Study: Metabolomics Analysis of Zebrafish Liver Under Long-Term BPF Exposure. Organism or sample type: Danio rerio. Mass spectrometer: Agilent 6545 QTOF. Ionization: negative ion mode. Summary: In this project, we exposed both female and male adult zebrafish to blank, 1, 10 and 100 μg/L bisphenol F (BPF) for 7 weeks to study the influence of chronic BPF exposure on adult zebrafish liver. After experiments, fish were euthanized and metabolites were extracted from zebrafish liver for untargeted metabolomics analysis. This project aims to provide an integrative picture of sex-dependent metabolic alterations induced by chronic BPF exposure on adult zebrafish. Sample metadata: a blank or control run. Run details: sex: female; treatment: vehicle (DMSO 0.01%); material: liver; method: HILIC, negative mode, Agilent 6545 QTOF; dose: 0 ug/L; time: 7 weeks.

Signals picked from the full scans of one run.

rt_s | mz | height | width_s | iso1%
76 | 566.3 | 1.8e3 | 4 | -
76 | 478.3 | 1.8e3 | 4 | -
76 | 435.2 | 1.0e3 | 4 | -
76 | 115.1 | 7.8e2 | 4 | -
77 | 556.3 | 2.2e5 | 4 | 18
77 | 514.3 | 1.1e5 | 3 | 21
77 | 547.3 | 1.2e4 | 4 | 26
77 | 91.0 | 9.6e3 | 44 | -
77 | 452.3 | 4.5e3 | 4 | -
77 | 103.0 | 2.8e3 | 4 | -
77 | 237.1 | 1.9e3 | 5 | -
77 | 242.1 | 1.5e3 | 4 | -
79 | 140.1 | 5.6e2 | 10 | -
80 | 84.0 | 2.5e3 | 16 | -
80 | 184.1 | 4.5e2 | 9 | -
81 | 705.3 | 9.6e3 | 10 | 33
83 | 123.9 | 8.2e2 | 25 | -
87 | 560.9 | 1.1e3 | 21 | -
89 | 105.9 | 6.9e2 | 25 | -
90 | 125.9 | 6.0e2 | 25 | -
90 | 562.9 | 4.7e2 | 20 | -
91 | 428.8 | 6.1e2 | 21 | -
92 | 426.8 | 7.7e2 | 19 | -
96 | 157.1 | 4.7e2 | 33 | -
98 | 337.9 | 7.4e3 | 29 | 7
98 | 143.1 | 5.1e2 | 34 | -
99 | 173.0 | 9.4e2 | 15 | -
99 | 136.0 | 7.8e2 | 10 | -
100 | 339.9 | 2.4e3 | 32 | -
100 | 311.2 | 1.4e3 | 19 | -
100 | 325.2 | 9.7e2 | 19 | -
101 | 820.6 | 1.4e3 | 11 | 40
101 | 113.0 | 1.3e3 | 15 | -
101 | 205.9 | 8.0e2 | 13 | -
101 | 868.6 | 7.8e2 | 10 | -
101 | 297.2 | 6.0e2 | 15 | -
101 | 258.9 | 5.7e2 | 7 | -
101 | 818.6 | 4.8e2 | 8 | -
102 | 166.1 | 5.3e3 | 11 | 7
102 | 827.2 | 6.1e2 | 19 | 50
102 | 213.1 | 5.6e2 | 6 | -
102 | 239.1 | 4.8e2 | 22 | -
103 | 203.9 | 8.3e2 | 12 | -
103 | 101.0 | 6.2e2 | 21 | -
103 | 199.0 | 5.4e2 | 11 | -
103 | 261.0 | 5.1e2 | 8 | -
104 | 116.9 | 3.1e3 | 13 | -
104 | 742.4 | 2.3e3 | 12 | 40
104 | 553.3 | 1.1e3 | 12 | -
105 | 249.0 | 1.0e5 | 17 | 1
105 | 293.2 | 6.4e2 | 18 | -
107 | 114.9 | 7.0e3 | 13 | -
108 | 531.3 | 9.2e5 | 8 | 28
108 | 498.3 | 5.0e3 | 5 | 21
108 | 183.0 | 7.8e2 | 16 | -
109 | 529.3 | 4.1e3 | 7 | 27
109 | 242.0 | 3.1e3 | 4 | -
110 | 228.0 | 6.2e3 | 4 | -
110 | 237.1 | 5.4e3 | 4 | 13
110 | 582.3 | 5.0e3 | 4 | -
110 | 545.3 | 3.1e3 | 4 | -
110 | 584.4 | 2.6e3 | 4 | -
110 | 524.3 | 2.3e3 | 3 | -
110 | 238.1 | 2.1e3 | 4 | -
110 | 115.0 | 1.6e3 | 5 | -
110 | 87.0 | 9.9e2 | 4 | -
110 | 241.1 | 5.6e2 | 4 | -
111 | 556.3 | 6.6e4 | 4 | 17
111 | 547.3 | 6.3e4 | 4 | 20
111 | 121.0 | 1.8e4 | 3 | -
111 | 452.3 | 5.1e3 | 4 | -
111 | 540.3 | 4.4e3 | 4 | -
111 | 480.3 | 3.1e3 | 4 | -
111 | 129.0 | 2.7e3 | 4 | -
111 | 101.1 | 1.6e3 | 4 | -
111 | 115.1 | 1.2e3 | 14 | -
111 | 554.3 | 7.4e2 | 4 | -
112 | 514.3 | 3.9e5 | 4 | 23
112 | 91.0 | 8.6e3 | 131 | 6
112 | 123.9 | 6.1e2 | 31 | -
112 | 87.0 | 4.6e2 | 14 | -
113 | 192.0 | 5.6e2 | 4 | -
114 | 224.1 | 2.6e3 | 5 | -
114 | 117.1 | 1.7e3 | 7 | -
114 | 77.0 | 1.0e3 | 138 | -
115 | 275.6 | 2.9e3 | 6 | -
115 | 121.0 | 1.1e3 | 9 | -
115 | 210.0 | 7.2e2 | 6 | -
115 | 276.1 | 6.8e2 | 6 | -
116 | 190.1 | 5.0e2 | 5 | -
117 | 556.4 | 2.7e3 | 7 | -
118 | 705.3 | 8.6e2 | 19 | -
118 | 730.3 | 8.0e2 | 6 | -
119 | 134.0 | 2.1e3 | 7 | -
120 | 215.0 | 9.6e2 | 9 | -
121 | 280.1 | 1.4e3 | 12 | -
121 | 143.1 | 4.7e2 | 34 | -
121 | 357.1 | 4.6e2 | 5 | -
122 | 97.0 | 6.9e2 | 67 | -
123 | 498.3 | 6.3e3 | 10 | 30
